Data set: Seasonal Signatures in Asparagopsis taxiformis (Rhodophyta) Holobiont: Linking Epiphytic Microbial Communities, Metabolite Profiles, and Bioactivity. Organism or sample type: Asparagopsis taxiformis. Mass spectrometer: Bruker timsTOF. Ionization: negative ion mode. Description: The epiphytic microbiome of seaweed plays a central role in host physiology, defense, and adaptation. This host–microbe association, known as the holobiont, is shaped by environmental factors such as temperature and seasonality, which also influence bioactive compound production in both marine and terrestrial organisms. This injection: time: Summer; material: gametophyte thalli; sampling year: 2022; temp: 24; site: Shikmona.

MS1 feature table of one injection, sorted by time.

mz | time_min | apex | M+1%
317.2488 | 9.44 | 3.8e3 | -
283.2833 | 9.44 | 1.6e3 | -
326.2709 | 9.44 | 1.5e3 | -
293.1764 | 9.48 | 5.7e3 | -
369.3371 | 9.48 | 5.4e3 | -
652.2870 | 9.48 | 5.0e3 | 35
488.2572 | 9.48 | 3.6e3 | -
612.2722 | 9.48 | 2.8e3 | -
410.2663 | 9.51 | 2.6e3 | -
448.2424 | 9.51 | 2.5e3 | -
367.3220 | 9.51 | 2.3e3 | -
648.3101 | 9.51 | 1.6e3 | -
297.2799 | 9.54 | 5.2e3 | -
715.4585 | 9.54 | 2.2e3 | -
223.1341 | 9.54 | 2.0e3 | -
720.2944 | 9.57 | 6.8e3 | 28
328.2860 | 9.57 | 4.8e3 | -
734.3094 | 9.57 | 3.0e3 | -
244.8281 | 9.60 | 1.8e3 | -
323.2596 | 9.60 | 1.6e3 | -
653.4284 | 9.63 | 2.5e3 | -
747.4467 | 9.63 | 1.6e3 | -
669.6214 | 9.66 | 4.0e3 | 48
625.5597 | 9.70 | 3.0e3 | 46
767.4765 | 9.70 | 1.9e3 | -
309.2796 | 9.70 | 1.6e3 | -
325.0095 | 9.70 | 1.5e3 | -
523.3933 | 9.73 | 3.3e3 | -
620.2969 | 9.73 | 2.7e3 | -
435.2972 | 9.73 | 2.2e3 | -
554.6940 | 9.73 | 1.1e3 | -
560.2781 | 9.76 | 4.4e3 | -
456.2697 | 9.76 | 3.4e3 | -
540.2718 | 9.76 | 2.4e3 | -
634.2786 | 9.76 | 2.1e3 | -
580.2851 | 9.76 | 2.0e3 | -
345.0157 | 9.79 | 6.2e3 | -
478.3533 | 9.79 | 3.1e3 | -
600.2912 | 9.79 | 2.1e3 | -
687.4265 | 9.79 | 1.8e3 | -
228.8330 | 9.82 | 5.6e3 | -
468.2506 | 9.82 | 3.8e3 | -
448.2436 | 9.82 | 3.4e3 | -
527.3957 | 9.82 | 3.1e3 | -
652.2867 | 9.82 | 3.0e3 | -
528.2685 | 9.82 | 2.8e3 | -
563.2482 | 9.82 | 2.2e3 | -
466.3092 | 9.82 | 1.7e3 | -
649.3853 | 9.85 | 5.8e3 | 41
230.8311 | 9.85 | 2.5e3 | -
648.2477 | 9.85 | 2.4e3 | -
285.1263 | 9.88 | 2.5e3 | -
725.4382 | 9.88 | 1.6e3 | -
236.1056 | 9.88 | 1.4e3 | -
457.2591 | 9.88 | 1.4e3 | -
283.6402 | 9.91 | 6.8e3 | -
283.6000 | 9.91 | 6.7e3 | -
283.5766 | 9.91 | 6.7e3 | -
283.6189 | 9.91 | 6.6e3 | -
283.6726 | 9.91 | 6.4e3 | 77
351.2520 | 9.91 | 6.4e3 | -
365.2655 | 9.91 | 5.9e3 | 31
341.2232 | 9.91 | 5.6e3 | -
283.8122 | 9.91 | 4.9e3 | -
283.8975 | 9.91 | 4.9e3 | -
284.0678 | 9.91 | 4.7e3 | -
284.0889 | 9.91 | 4.7e3 | -
283.9831 | 9.91 | 4.3e3 | -
379.2525 | 9.91 | 4.3e3 | -
523.3477 | 9.91 | 3.9e3 | -
284.4096 | 9.91 | 3.4e3 | -
381.3372 | 9.91 | 2.8e3 | -
691.5346 | 9.91 | 2.7e3 | -
429.2129 | 9.91 | 1.6e3 | -
122.9697 | 9.91 | 1.5e3 | -
553.3118 | 9.91 | 1.4e3 | -
516.3689 | 9.94 | 3.3e3 | 44
633.2872 | 9.94 | 1.4e3 | -
441.3737 | 9.98 | 3.0e3 | -
477.3582 | 10.01 | 4.5e3 | -
729.4336 | 10.01 | 3.9e3 | -
689.4419 | 10.01 | 2.2e3 | -
715.4185 | 10.01 | 2.0e3 | -
749.4620 | 10.01 | 1.9e3 | -
735.4459 | 10.01 | 1.8e3 | -
537.3918 | 10.01 | 1.7e3 | -
491.3740 | 10.01 | 1.7e3 | -
751.4770 | 10.01 | 1.3e3 | -
383.3167 | 10.04 | 4.1e3 | -
505.3891 | 10.04 | 3.2e3 | -
406.2886 | 10.07 | 2.8e3 | -
818.3077 | 10.07 | 2.8e3 | -
239.0605 | 10.07 | 2.0e3 | -
421.2815 | 10.07 | 1.8e3 | -
177.0925 | 10.07 | 1.5e3 | -
832.3232 | 10.10 | 4.3e3 | -
917.6193 | 10.10 | 2.6e3 | 61
725.4538 | 10.10 | 1.5e3 | -
670.5665 | 10.10 | 1.3e3 | -
313.0787 | 10.13 | 4.3e3 | -
165.0410 | 10.13 | 2.0e3 | -
660.2836 | 10.13 | 1.3e3 | -
571.1689 | 10.16 | 6.4e3 | -
734.3096 | 10.16 | 4.8e3 | -
351.2032 | 10.16 | 4.4e3 | 31
493.3896 | 10.16 | 3.3e3 | -
585.1984 | 10.16 | 2.9e3 | -
680.5948 | 10.16 | 2.7e3 | 55
489.3806 | 10.16 | 1.6e3 | -
409.3677 | 10.16 | 1.4e3 | -
567.1740 | 10.20 | 5.9e3 | -
679.3966 | 10.20 | 5.1e3 | -
465.3077 | 10.20 | 4.4e3 | 34
738.5074 | 10.20 | 2.8e3 | 47
393.3739 | 10.23 | 5.8e3 | -
456.2714 | 10.23 | 3.0e3 | -
555.2672 | 10.23 | 3.0e3 | -
694.6091 | 10.23 | 2.3e3 | -
662.3267 | 10.23 | 1.3e3 | -
625.5051 | 10.26 | 4.3e3 | 45
611.4894 | 10.26 | 2.2e3 | -
762.5796 | 10.26 | 1.6e3 | -
833.3275 | 10.26 | 1.6e3 | -
495.3166 | 10.26 | 1.2e3 | -
377.2950 | 10.29 | 6.6e3 | -
783.4431 | 10.29 | 5.6e3 | 56
407.3530 | 10.32 | 5.4e3 | -
465.3372 | 10.32 | 2.7e3 | -
560.2783 | 10.32 | 2.1e3 | -
557.3044 | 10.32 | 2.0e3 | -
366.2683 | 10.32 | 1.4e3 | -
688.2317 | 10.32 | 1.3e3 | -
678.2781 | 10.35 | 6.4e3 | -
655.4224 | 10.35 | 5.7e3 | 43
529.2854 | 10.35 | 2.3e3 | -
367.2625 | 10.35 | 1.9e3 | -
395.3893 | 10.35 | 1.5e3 | -
618.3018 | 10.35 | 1.4e3 | -
664.4902 | 10.38 | 4.9e3 | -
459.3270 | 10.38 | 4.4e3 | -
392.3118 | 10.38 | 3.3e3 | -
559.1826 | 10.38 | 2.4e3 | -
733.4331 | 10.38 | 1.6e3 | -
556.2697 | 10.38 | 1.6e3 | -
489.3799 | 10.38 | 1.5e3 | -
124.9244 | 10.42 | 5.5e3 | -
126.9222 | 10.42 | 5.2e3 | -
549.1529 | 10.42 | 2.8e3 | -
513.1773 | 10.42 | 2.7e3 | -
551.1520 | 10.42 | 1.9e3 | -
663.3653 | 10.45 | 5.3e3 | -
496.4006 | 10.45 | 4.0e3 | -
627.5751 | 10.45 | 3.9e3 | -
510.4153 | 10.45 | 3.3e3 | -
833.6770 | 10.45 | 2.8e3 | 44
915.5988 | 10.45 | 2.3e3 | 69
653.5367 | 10.45 | 1.0e3 | -
583.1876 | 10.48 | 6.6e3 | -
688.4941 | 10.48 | 2.8e3 | -
681.4715 | 10.48 | 1.5e3 | -
689.0847 | 10.48 | 1.1e3 | -
699.4214 | 10.51 | 5.9e3 | 39
397.3688 | 10.51 | 3.6e3 | -
297.0479 | 10.51 | 2.8e3 | -
743.4106 | 10.51 | 2.0e3 | -
498.2966 | 10.51 | 1.8e3 | -
597.4887 | 10.51 | 1.5e3 | -
902.6932 | 10.51 | 1.4e3 | -
662.3272 | 10.54 | 5.7e3 | 34
723.4545 | 10.54 | 4.6e3 | -
761.5444 | 10.54 | 4.4e3 | 47
479.3747 | 10.54 | 3.9e3 | -
747.5278 | 10.54 | 3.2e3 | 46
622.3127 | 10.54 | 2.2e3 | -
777.5511 | 10.54 | 2.1e3 | -
1003.6566 | 10.54 | 1.9e3 | -
895.4873 | 10.54 | 1.8e3 | -
745.4094 | 10.54 | 1.7e3 | -
688.9360 | 10.54 | 1.3e3 | -
688.9510 | 10.54 | 1.3e3 | -
878.6494 | 10.54 | 1.2e3 | -
791.5442 | 10.54 | 1.2e3 | -
645.4776 | 10.57 | 5.3e3 | -
669.4118 | 10.57 | 4.1e3 | -
733.4680 | 10.57 | 2.3e3 | -
433.2632 | 10.57 | 1.7e3 | -
419.3015 | 10.57 | 1.4e3 | -
404.3272 | 10.57 | 1.1e3 | -
679.3968 | 10.60 | 4.7e3 | -
727.4184 | 10.60 | 3.3e3 | -
349.2060 | 10.60 | 2.4e3 | -
477.3583 | 10.60 | 2.0e3 | -
695.4732 | 10.60 | 1.9e3 | -
294.1796 | 10.60 | 1.5e3 | -
673.4817 | 10.60 | 1.4e3 | -
689.1632 | 10.60 | 1.3e3 | 142
734.3088 | 10.64 | 5.1e3 | -
750.3047 | 10.64 | 3.1e3 | -
276.8750 | 10.64 | 2.1e3 | -
715.4210 | 10.64 | 1.8e3 | -
707.4896 | 10.64 | 1.8e3 | -
726.2604 | 10.67 | 3.4e3 | -
730.3916 | 10.67 | 2.5e3 | -
665.4892 | 10.67 | 2.2e3 | -
365.2850 | 10.67 | 1.8e3 | -
131.9447 | 10.67 | 1.5e3 | -
725.4386 | 10.70 | 6.4e3 | -
409.3108 | 10.70 | 5.3e3 | -
548.4249 | 10.70 | 4.2e3 | 46
403.3249 | 10.70 | 3.6e3 | -
605.4461 | 10.70 | 3.0e3 | -
611.3839 | 10.70 | 2.6e3 | 53
773.6333 | 10.70 | 2.4e3 | -
502.4192 | 10.70 | 2.1e3 | -
769.4860 | 10.70 | 1.9e3 | -
732.3308 | 10.70 | 1.8e3 | -
749.5426 | 10.70 | 1.7e3 | -
964.6297 | 10.70 | 1.7e3 | -
570.3307 | 10.70 | 1.7e3 | -
554.6945 | 10.70 | 1.5e3 | -
688.4264 | 10.70 | 1.5e3 | -
732.2937 | 10.73 | 5.7e3 | -
141.0170 | 10.73 | 4.1e3 | -
419.1515 | 10.73 | 3.6e3 | -
815.5884 | 10.73 | 3.0e3 | -
515.2818 | 10.73 | 2.9e3 | -
647.3062 | 10.73 | 2.3e3 | -
746.3463 | 10.73 | 2.2e3 | -
691.5195 | 10.73 | 2.1e3 | -
751.5361 | 10.73 | 2.1e3 | -
421.1488 | 10.73 | 2.0e3 | -
709.4079 | 10.73 | 2.0e3 | -
779.5738 | 10.73 | 1.8e3 | -
562.4401 | 10.73 | 1.8e3 | -
555.3101 | 10.73 | 1.7e3 | -
487.3651 | 10.73 | 1.6e3 | -
553.3120 | 10.73 | 1.5e3 | -
737.5241 | 10.73 | 1.5e3 | -
703.1214 | 10.73 | 1.4e3 | -
357.2472 | 10.73 | 1.3e3 | -
397.3329 | 10.76 | 7.0e3 | -
644.5761 | 10.76 | 6.5e3 | 31
549.3834 | 10.76 | 5.9e3 | 47
678.4512 | 10.76 | 5.7e3 | -
737.4695 | 10.76 | 5.4e3 | 57
553.3619 | 10.76 | 4.8e3 | 41
221.0674 | 10.76 | 4.6e3 | -
534.3029 | 10.76 | 4.3e3 | -
706.5863 | 10.76 | 3.7e3 | -
505.3889 | 10.76 | 3.2e3 | -
659.2917 | 10.76 | 2.7e3 | -
717.5731 | 10.76 | 2.7e3 | -
481.3022 | 10.76 | 2.6e3 | -
719.6056 | 10.76 | 2.6e3 | -
763.5774 | 10.76 | 2.1e3 | -
801.5727 | 10.76 | 2.1e3 | -
591.3366 | 10.76 | 2.1e3 | -
696.6150 | 10.76 | 2.0e3 | -
669.6058 | 10.76 | 2.0e3 | -
657.4587 | 10.76 | 2.0e3 | -
645.5136 | 10.76 | 1.8e3 | -
657.3339 | 10.76 | 1.7e3 | -
528.4501 | 10.76 | 1.7e3 | -
702.4517 | 10.76 | 1.6e3 | -
703.0388 | 10.76 | 1.5e3 | -
841.6043 | 10.76 | 1.5e3 | -
703.3003 | 10.76 | 1.5e3 | -
756.5302 | 10.76 | 1.5e3 | -
578.2692 | 10.79 | 6.6e3 | 38
638.2879 | 10.79 | 4.8e3 | 31
719.5506 | 10.79 | 4.5e3 | 56
597.3683 | 10.79 | 4.5e3 | 52
718.6079 | 10.79 | 3.3e3 | 67
845.6371 | 10.79 | 3.2e3 | 69
357.3197 | 10.79 | 3.0e3 | -
718.5748 | 10.79 | 3.0e3 | 76
367.1623 | 10.79 | 2.7e3 | -
718.9652 | 10.79 | 2.5e3 | -
719.7418 | 10.79 | 2.1e3 | -
718.8913 | 10.79 | 2.1e3 | -
718.7265 | 10.79 | 2.1e3 | 111
719.6872 | 10.79 | 2.1e3 | -
569.2825 | 10.79 | 2.0e3 | -
718.7960 | 10.79 | 2.0e3 | 98
144.9648 | 10.79 | 2.0e3 | -
571.3268 | 10.79 | 2.0e3 | -
719.1616 | 10.79 | 1.9e3 | -
718.8602 | 10.79 | 1.9e3 | -
719.8811 | 10.79 | 1.8e3 | -
455.2719 | 10.79 | 1.7e3 | -
174.0776 | 10.79 | 1.6e3 | -
421.2815 | 10.79 | 1.5e3 | -
747.5431 | 10.79 | 1.4e3 | -
702.8346 | 10.79 | 1.4e3 | -
320.9986 | 10.82 | 6.4e3 | -
172.9582 | 10.82 | 6.3e3 | -
1211.7541 | 10.82 | 4.0e3 | 86
539.3259 | 10.82 | 3.7e3 | 57
299.0448 | 10.82 | 3.7e3 | -
232.9253 | 10.82 | 3.2e3 | -
718.5928 | 10.82 | 3.1e3 | -
237.0986 | 10.82 | 2.9e3 | -
425.1856 | 10.82 | 2.3e3 | -
719.2045 | 10.82 | 2.3e3 | 96
765.5550 | 10.82 | 2.2e3 | -
719.4845 | 10.82 | 2.2e3 | -
779.5167 | 10.82 | 2.1e3 | -
1173.7592 | 10.82 | 2.1e3 | -
719.1172 | 10.82 | 2.1e3 | 91
718.6966 | 10.82 | 2.0e3 | 126
121.0297 | 10.82 | 1.9e3 | -
719.8557 | 10.82 | 1.9e3 | -
253.0936 | 10.82 | 1.7e3 | -
123.9022 | 10.82 | 1.7e3 | -
661.5797 | 10.82 | 1.6e3 | -
122.9697 | 10.82 | 1.5e3 | -
606.4475 | 10.82 | 1.5e3 | -
727.5369 | 10.86 | 4.8e3 | 49
821.6463 | 10.86 | 4.6e3 | 82
569.3290 | 10.86 | 3.8e3 | -
479.3052 | 10.86 | 3.8e3 | 46
527.4473 | 10.86 | 3.3e3 | -
717.4369 | 10.86 | 3.1e3 | 46
724.4569 | 10.86 | 3.1e3 | -
365.2185 | 10.86 | 3.1e3 | -
363.1852 | 10.86 | 2.7e3 | -
621.4820 | 10.86 | 2.7e3 | -
755.5275 | 10.86 | 2.4e3 | -
719.6220 | 10.86 | 2.1e3 | -
680.6182 | 10.86 | 1.9e3 | -
682.4165 | 10.86 | 1.8e3 | -
625.3979 | 10.86 | 1.8e3 | -
239.0943 | 10.86 | 1.7e3 | -
671.2960 | 10.86 | 1.5e3 | -
702.8876 | 10.86 | 1.3e3 | -
753.4331 | 10.89 | 5.5e3 | -
501.4168 | 10.89 | 5.0e3 | -
366.1658 | 10.89 | 4.8e3 | -
590.3392 | 10.89 | 4.6e3 | -
788.6730 | 10.89 | 3.6e3 | -
679.4502 | 10.89 | 3.3e3 | 48
525.3107 | 10.89 | 3.0e3 | 45
537.3960 | 10.89 | 3.0e3 | -
443.1416 | 10.89 | 2.5e3 | -
585.3600 | 10.89 | 2.5e3 | -
707.5789 | 10.89 | 2.1e3 | -
863.5892 | 10.89 | 2.1e3 | -
755.4274 | 10.89 | 1.8e3 | -
757.5234 | 10.89 | 1.8e3 | -
774.6356 | 10.89 | 1.6e3 | -
683.4240 | 10.89 | 1.6e3 | -
949.4306 | 10.89 | 1.6e3 | -
419.3022 | 10.89 | 1.4e3 | -
473.2819 | 10.89 | 1.3e3 | -
581.3580 | 10.92 | 5.2e3 | -
731.4500 | 10.92 | 5.0e3 | 50
656.4590 | 10.92 | 4.5e3 | -
182.9888 | 10.92 | 4.4e3 | -
561.4379 | 10.92 | 4.4e3 | -
761.5757 | 10.92 | 3.4e3 | 68
845.4731 | 10.92 | 2.6e3 | 70
726.4441 | 10.92 | 2.5e3 | -
613.3288 | 10.92 | 2.3e3 | -
759.4439 | 10.92 | 2.3e3 | -
311.1175 | 10.92 | 2.3e3 | -
846.6381 | 10.92 | 2.2e3 | -
710.2645 | 10.92 | 2.2e3 | -
101.9243 | 10.92 | 1.9e3 | -
298.2770 | 10.92 | 1.9e3 | -
849.5718 | 10.92 | 1.8e3 | -
735.3131 | 10.92 | 1.7e3 | -
736.5284 | 10.92 | 1.4e3 | -
380.7142 | 10.95 | 6.0e3 | -
328.2861 | 10.95 | 6.0e3 | -
115.9207 | 10.95 | 5.2e3 | -
466.0337 | 10.95 | 4.1e3 | -
835.5577 | 10.95 | 3.4e3 | -
452.0178 | 10.95 | 3.4e3 | -
127.0014 | 10.95 | 2.4e3 | -
692.5802 | 10.95 | 2.1e3 | -
705.4727 | 10.95 | 1.7e3 | -
864.5219 | 10.95 | 1.4e3 | -
114.9492 | 10.98 | 3.0e3 | -
821.5433 | 10.98 | 2.8e3 | 60
580.3044 | 10.98 | 2.8e3 | -
383.1750 | 10.98 | 2.7e3 | -
813.4547 | 10.98 | 2.6e3 | -
709.4892 | 10.98 | 2.2e3 | -
702.4171 | 10.98 | 1.3e3 | -
1033.5338 | 11.01 | 5.6e3 | -
655.4234 | 11.01 | 5.0e3 | -
479.3743 | 11.01 | 4.9e3 | -
485.2713 | 11.01 | 3.9e3 | -
288.7789 | 11.01 | 3.3e3 | -
757.4264 | 11.01 | 1.7e3 | -
145.0327 | 11.01 | 1.5e3 | -
125.9000 | 11.01 | 1.3e3 | -
100.9263 | 11.07 | 7.0e3 | -
709.4077 | 11.07 | 4.2e3 | 66
679.3970 | 11.07 | 3.0e3 | -
